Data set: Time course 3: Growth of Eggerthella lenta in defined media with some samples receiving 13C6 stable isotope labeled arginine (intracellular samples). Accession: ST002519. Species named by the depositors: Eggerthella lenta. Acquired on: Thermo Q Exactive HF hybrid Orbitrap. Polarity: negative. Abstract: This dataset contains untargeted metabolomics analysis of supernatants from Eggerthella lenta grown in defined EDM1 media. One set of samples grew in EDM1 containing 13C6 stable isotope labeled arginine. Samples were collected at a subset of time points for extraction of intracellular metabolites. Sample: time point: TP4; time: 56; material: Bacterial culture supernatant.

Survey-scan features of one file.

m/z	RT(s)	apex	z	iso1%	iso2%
173.443	526	8.9e4	-	-	-
130.661	526	4.0e4	-	-	-
112.999	526	3.5e4	-	-	-
114.056	527	1.4e5	-	-	-
147.030	527	5.1e4	-	-	-
131.506	527	4.1e4	-	-	-
87.548	527	3.3e4	-	-	-
165.019	527	2.8e4	-	-	-
90.988	527	6.5e4	-	-	-
259.105	528	4.5e4	-	-	-
165.041	528	4.3e4	-	-	-
145.070	528	2.6e4	-	-	-
117.042	529	1.6e4	-	-	-
89.024	529	1.8e5	-	-	-
129.936	529	1.6e5	-	-	-
130.936	529	2.5e4	-	-	-
128.960	529	2.4e4	-	-	-
238.081	529	1.8e4	-	-	-
578.200	530	1.8e5	1	24	24
135.030	530	1.4e5	-	-	-
568.244	530	8.6e4	1	30	-
90.988	530	6.0e4	-	-	-
185.947	530	4.3e4	-	-	-
171.932	530	3.8e4	-	-	-
387.140	530	3.4e4	-	-	-
147.927	530	2.9e4	-	-	-
172.098	530	2.8e4	-	-	-
203.937	530	2.2e4	-	-	-
775.278	530	2.1e4	-	-	-
74.025	530	1.7e4	-	-	-
117.056	530	1.4e4	-	-	-
174.930	530	1.2e4	-	-	-
210.065	530	1.5e5	1	7	34
294.047	530	1.2e5	-	-	-
469.144	530	3.1e4	-	-	-
231.918	530	2.7e4	-	-	-
190.888	530	2.1e4	-	-	-
188.888	530	1.8e4	-	-	-
175.925	530	1.8e4	-	-	-
144.943	530	1.4e4	-	-	-
